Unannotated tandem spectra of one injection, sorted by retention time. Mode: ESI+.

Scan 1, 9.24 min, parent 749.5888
184.0726[100]
185.0737[14]
186.0777[4]
361.2734[29]
362.2777[6]
385.2704[6]
392.2942[8]
605.5457[21]
606.5541[11]
607.5542[6]

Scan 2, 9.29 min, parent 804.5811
146.9818[18]
184.0730[100]
185.0806[7]
361.2758[6]
385.2654[4]
446.3445[4]
603.5337[6]
623.5015[10]
625.5103[12]
747.4908[11]
749.5135[8]
804.5833[5]

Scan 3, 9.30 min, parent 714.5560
184.0727[100]
575.4969[8]
577.5154[8]
666.4826[11]
703.5735[6]

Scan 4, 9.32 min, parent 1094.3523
184.0775[25]
393.3016[8]
544.5944[7]
549.3989[10]
550.4254[6]
703.5737[94]
704.5883[34]
705.5602[10]
707.5363[6]
725.5535[100]
726.5667[45]
727.5646[23]
732.5368[6]
734.5872[12]
756.5577[11]
756.6273[7]
775.5459[6]
780.5667[23]
782.5603[15]
785.5829[8]
788.5532[8]
796.6348[8]
806.5889[9]
1091.8259[7]

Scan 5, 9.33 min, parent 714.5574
184.0728[100]
185.0766[6]
577.5160[6]
666.4821[6]
703.5751[5]
714.5510[5]

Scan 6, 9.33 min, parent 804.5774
86.0968[7]
125.0006[4]
146.9829[7]
184.0735[100]
186.0781[5]
283.9991[6]
361.2730[4]
502.3295[5]
521.2656[8]
601.5242[7]
602.5231[5]
619.4697[5]
621.4921[6]
622.4789[5]
623.4955[23]
625.5226[9]
745.4805[5]
747.5031[16]
748.4883[4]
749.5016[17]

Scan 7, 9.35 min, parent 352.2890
124.9990[17]
184.0723[100]
184.1281[5]
185.0754[6]
264.2689[70]
265.2732[27]

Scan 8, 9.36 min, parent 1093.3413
184.0741[54]
185.0747[7]
572.3894[8]
610.5952[6]
703.5765[100]
703.6708[6]
703.7862[6]
704.5811[27]
705.7458[7]
725.4540[6]
725.5565[84]
725.7147[6]
726.5643[57]
726.7993[7]
727.5657[11]
728.5907[8]
735.5641[10]
753.5953[8]
754.5439[7]
755.1707[8]
756.5502[11]
758.5724[11]
760.6422[7]
766.5807[6]
768.5673[7]
774.5476[7]
781.5613[7]
783.5757[16]
794.5963[9]
808.5887[10]
819.6534[8]
957.8044[8]
1034.6810[6]
1035.6550[7]

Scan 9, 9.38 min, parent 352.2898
82.0635[5]
125.0005[7]
184.0724[100]
185.0744[11]
264.2678[82]
265.2729[19]

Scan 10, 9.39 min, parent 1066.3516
184.0720[29]
185.0756[7]
204.0880[9]
467.3809[7]
518.4875[17]
528.1694[5]
584.5543[22]
585.5714[4]
630.5491[6]
682.5381[6]
698.5674[5]
703.5734[100]
703.7153[5]
704.5786[47]
705.5817[18]
706.5739[6]
724.8937[5]
725.5518[61]
726.5589[28]
727.5623[13]
746.5803[6]
754.5610[5]
756.5365[6]
757.5482[5]
780.5560[10]
786.6106[5]
861.6337[5]
908.6561[5]
1048.7233[7]

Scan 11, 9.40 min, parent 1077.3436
184.0726[11]
496.3664[5]
518.2491[5]
552.5364[5]
576.5795[6]
682.4494[7]
703.5743[44]
704.5696[6]
704.6400[5]
705.5937[5]
720.5852[5]
725.5536[100]
726.5612[13]
727.5629[12]
732.6019[5]
732.6417[5]
734.6179[5]
735.5653[8]
748.6242[5]
756.5450[7]
759.5876[4]
808.5746[5]
821.6188[11]
1077.3534[7]

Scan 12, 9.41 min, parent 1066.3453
184.0727[20]
185.0793[5]
205.0847[5]
518.4950[4]
584.5575[8]
703.5759[100]
704.5762[28]
705.5776[8]
725.4473[5]
725.5590[33]
726.5639[15]
809.5708[5]

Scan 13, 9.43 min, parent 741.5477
184.0734[100]
185.0780[7]
601.5159[5]
603.5341[13]
604.5370[4]
725.5559[10]
741.5379[5]

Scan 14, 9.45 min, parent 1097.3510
184.0716[100]
184.1224[5]
185.0704[9]
363.9566[5]
421.0353[7]
485.3463[7]
559.9086[8]
666.4902[10]
667.5204[7]
685.5770[6]
703.5732[43]
703.6768[5]
704.5805[22]
705.5818[11]
718.5681[4]
719.6101[5]
725.5620[56]
725.6734[5]
726.5555[38]
727.5636[14]
728.5949[5]
734.5718[9]
757.5786[10]
760.5712[7]
761.5854[11]
775.6403[5]
780.5508[5]
780.5929[5]
782.5653[12]
783.5696[10]
785.1208[5]
810.5960[6]
844.6489[9]
896.5046[7]
946.6315[6]
1093.6974[5]

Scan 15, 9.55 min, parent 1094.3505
184.0709[25]
185.0632[6]
666.4753[7]
703.5786[100]
704.5751[46]
705.5733[5]
716.5331[5]
718.5928[6]
725.5524[63]
726.5638[41]
736.5741[4]
756.5385[7]
757.5556[5]
758.5732[5]
759.5688[5]
760.5831[9]
761.6069[6]
780.5999[6]
781.5671[5]
782.5745[7]
792.5784[4]
796.7876[6]
808.5839[4]
1092.7100[6]

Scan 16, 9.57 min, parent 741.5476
184.0733[100]
186.0763[4]
599.5095[6]
600.5022[5]
601.5164[8]
602.5201[6]
603.5339[29]
604.5385[6]
725.5544[10]
726.5571[6]
741.5485[10]

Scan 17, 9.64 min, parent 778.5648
86.0941[5]
146.9811[28]
184.0730[100]
185.0800[8]
361.2739[10]
385.2734[11]
387.2876[6]
388.2953[5]
575.4964[9]
577.5170[10]
595.4658[7]
597.4822[16]
598.4905[6]
599.5026[23]
719.4603[4]
721.4706[21]
721.5375[5]
722.4733[7]
723.4905[19]

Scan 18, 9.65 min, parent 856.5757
184.0731[20]
305.9764[3]
351.1619[4]
387.3144[4]
393.2643[3]
467.3792[3]
471.7796[3]
495.3676[3]
500.4783[4]
519.2271[3]
521.2571[3]
542.4788[3]
725.5472[3]
726.5521[4]
758.6077[4]
792.5917[3]
796.5392[3]
809.4559[4]
854.5790[3]
854.6174[5]
856.5738[100]

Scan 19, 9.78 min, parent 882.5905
184.0722[35]
220.1343[6]
295.0513[6]
305.9732[5]
324.9991[6]
388.1201[8]
413.2598[7]
494.5733[6]
495.2948[9]
495.6867[7]
659.5095[5]
697.4573[7]
821.5454[13]
823.5281[4]
880.5833[11]
882.5936[100]

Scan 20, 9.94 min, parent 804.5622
146.9804[18]
184.0733[100]
185.0775[5]
264.2725[4]
361.2721[6]
603.5390[5]
621.4958[5]
623.4942[8]
625.5135[13]
747.4985[7]
749.5089[11]

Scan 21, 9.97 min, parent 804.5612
146.9804[18]
184.0734[100]
185.0771[5]
264.2712[7]
361.2791[6]
603.5334[5]
623.4967[9]
625.5150[13]
747.4827[6]
747.5229[7]
749.5098[8]
750.5143[5]

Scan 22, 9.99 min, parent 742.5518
184.0731[100]
185.0756[6]
599.5024[5]
601.5173[11]
603.5331[77]
604.5344[27]
605.5440[10]
725.5636[5]
740.5444[8]
742.5588[10]

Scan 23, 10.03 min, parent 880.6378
184.0707[17]
219.1242[5]
300.2955[8]
538.5214[36]
539.5223[18]
556.5273[100]
557.5382[21]
626.5263[6]

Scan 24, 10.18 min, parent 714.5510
124.9954[4]
137.1330[4]
146.9847[5]
184.0722[100]
262.2575[8]
313.2717[6]
337.2766[10]
338.2676[5]
575.5027[7]
577.5053[5]
712.5331[5]
714.5533[7]

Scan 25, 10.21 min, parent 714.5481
141.0936[5]
184.0733[100]
186.0546[4]
190.1687[5]
255.0170[4]
261.2236[4]
269.1259[4]
283.1183[4]
293.2812[5]
314.2747[5]
337.2798[5]
367.3349[5]
575.4984[8]
577.5175[21]
653.4517[7]
711.6049[4]
714.5480[11]

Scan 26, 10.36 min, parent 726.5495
86.0969[10]
107.0893[8]
109.1026[11]
121.1006[11]
135.1138[8]
143.0835[9]
146.9822[25]
164.0107[19]
184.0721[57]
266.2599[8]
279.2775[7]
337.2703[14]
339.2877[58]
361.2740[38]
363.2870[23]
364.2630[7]
386.2430[10]
390.2753[17]
441.2480[7]
502.4962[7]
520.5043[8]
542.4925[85]
543.4926[25]
544.4971[14]
561.5179[10]
583.5077[9]
585.5193[15]
586.5258[17]
587.5328[9]
588.5358[9]
666.4796[100]
667.4853[34]
668.4903[9]
681.4779[36]
724.5132[35]
724.5895[8]

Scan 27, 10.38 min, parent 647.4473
94.0393[8]
141.0900[8]
173.0763[5]
181.0829[6]
195.0951[5]
203.1245[7]
261.1764[7]
359.2906[7]
371.2253[6]
381.3771[6]
391.2071[27]
400.3577[5]
441.3151[6]
453.3591[6]
467.3687[11]
478.2791[6]
489.3523[10]
499.4474[6]
580.5593[6]
582.5258[5]
607.4094[7]
611.4544[7]
620.5737[6]
628.4882[7]
629.6035[6]
645.2523[5]
645.5065[6]
645.5936[6]
647.4488[100]

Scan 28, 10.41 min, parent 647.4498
114.0905[6]
119.1091[7]
123.0775[6]
155.1083[5]
173.1132[8]
181.1552[5]
193.0861[7]
241.0793[6]
264.2697[11]
293.2125[5]
300.2202[8]
307.2273[4]
322.1382[6]
334.1800[5]
335.1743[4]
391.2117[23]
392.2220[6]
392.3071[7]
443.5026[6]
453.3594[9]
454.3618[5]
459.2796[6]
467.3739[5]
475.3299[8]
477.3358[6]
481.3906[5]
489.3629[14]
490.3444[6]
491.3564[8]
502.9739[5]
529.4117[4]
644.3563[4]
645.3951[5]
647.4497[100]

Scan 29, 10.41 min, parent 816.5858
146.9802[5]
184.0731[100]
184.1155[4]
185.0780[5]
186.0777[4]
633.5261[8]
634.5411[4]
635.5430[6]
675.5155[6]
757.5097[18]
758.5217[7]
759.5334[17]
760.5280[8]
812.6129[5]
813.6204[5]
814.5488[6]
816.5768[18]

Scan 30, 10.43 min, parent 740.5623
146.9818[11]
184.0740[97]
185.0731[4]
537.4848[4]
537.5264[4]
603.5367[7]
683.4893[7]
740.5629[100]

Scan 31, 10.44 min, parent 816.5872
146.9848[6]
184.0733[100]
185.0751[20]
633.5150[7]
634.5236[4]
635.5372[5]
757.5115[28]
758.5255[8]
759.5223[13]
760.5191[9]
812.6177[5]
813.6147[5]
816.5900[17]

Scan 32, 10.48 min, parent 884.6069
146.9866[2]
184.0724[4]
197.1057[2]
249.1044[2]
285.1667[2]
335.2123[2]
471.2213[2]
508.3598[2]
567.3098[3]
567.4919[2]
570.5340[3]
658.4694[2]
740.5606[2]
829.5343[2]
884.6039[100]

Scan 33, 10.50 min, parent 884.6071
171.1068[1]
184.0804[2]
229.1412[1]
295.1876[1]
504.3018[1]
521.4432[1]
560.4937[1]
684.2924[1]
729.5018[1]
820.5363[1]
884.6055[100]

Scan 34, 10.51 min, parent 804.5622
91.0790[6]
122.1012[6]
146.9827[16]
164.9918[7]
184.0742[100]
185.0801[11]
241.2041[7]
287.2455[5]
297.0923[5]
305.0626[5]
321.2026[5]
361.2751[23]
362.2686[5]
363.2834[6]
364.2696[5]
387.2912[7]
389.3078[6]
389.3368[6]
430.1815[5]
478.3361[6]
537.3447[7]
549.4841[6]
603.5384[9]
621.4763[8]
625.2996[5]
625.5138[28]
625.6011[6]
659.5099[6]
745.4789[12]
745.5300[8]
747.5089[10]
748.5206[6]
749.4974[13]
750.5116[6]
762.5974[6]
802.5690[14]

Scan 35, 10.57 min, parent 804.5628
125.0000[5]
145.0986[5]
146.9809[15]
157.0830[5]
164.0111[7]
164.9872[7]
184.0729[100]
203.1734[6]
229.1529[6]
239.1400[8]
259.1480[7]
309.2783[7]
313.1926[5]
361.2790[8]
387.2872[15]
460.2818[7]
472.2717[5]
491.3278[5]
496.3301[5]
508.2773[6]
595.4654[6]
601.5349[6]
603.5317[8]
604.5239[6]
621.4778[9]
622.4760[6]
624.5179[8]
625.5064[19]
745.4774[10]
746.4825[11]
747.4927[9]
749.5016[17]
750.5206[8]
784.6066[6]
801.6125[7]
802.5615[6]

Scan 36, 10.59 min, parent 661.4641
109.1018[6]
119.0851[4]
180.0674[4]
184.0564[3]
184.0804[4]
190.1244[4]
227.1328[3]
253.0994[4]
279.3094[5]
353.3532[4]
355.2807[8]
369.2391[5]
377.2688[6]
384.2150[4]
403.2789[5]
405.2477[4]
409.3380[3]
437.1849[4]
439.2256[3]
465.2236[4]
467.3740[7]
468.3773[6]
489.3525[30]
489.3986[5]
490.3571[7]
490.4271[5]
491.3482[7]
523.4798[3]
524.4733[5]
540.5021[5]
545.4484[4]
549.4947[5]
571.4485[4]
659.5309[15]
659.5899[4]
661.4626[100]

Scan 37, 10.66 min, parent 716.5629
184.0731[100]
252.2666[4]
264.2687[35]
282.2773[5]
506.5100[4]
518.4908[13]
520.5089[5]
536.4993[9]
577.5155[5]

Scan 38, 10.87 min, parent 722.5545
164.0079[3]
184.0728[62]
185.0763[6]
542.4837[5]
561.5179[3]
666.4855[3]
681.4858[7]
720.5892[2]
722.5517[100]

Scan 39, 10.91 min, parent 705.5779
95.0854[5]
184.0730[100]
185.0763[14]
253.2721[4]
264.2681[36]
265.2725[34]
266.2762[11]
283.2811[5]
339.2900[26]
340.2941[11]
364.2600[8]
521.5088[4]
522.5168[5]

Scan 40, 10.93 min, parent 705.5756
184.0729[100]
185.0746[11]
264.2679[21]
265.2689[23]
266.2757[8]
282.2787[7]
339.2890[29]
340.2917[10]
364.2638[7]
522.5093[4]

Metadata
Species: Homo sapiens
Instrument: maXis
Study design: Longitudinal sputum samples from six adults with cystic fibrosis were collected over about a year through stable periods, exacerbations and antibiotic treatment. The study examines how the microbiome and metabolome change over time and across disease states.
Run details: clinical group: cystic fibrosis; extract: ethyl acetate and methanol; material: sputum; method: Bruker maXis Impact II, C18 reversed-phase LC-MS/MS
Dataset: Longitudinal CF Sputum Samples
Keywords: Cystic Fibrosis
Repository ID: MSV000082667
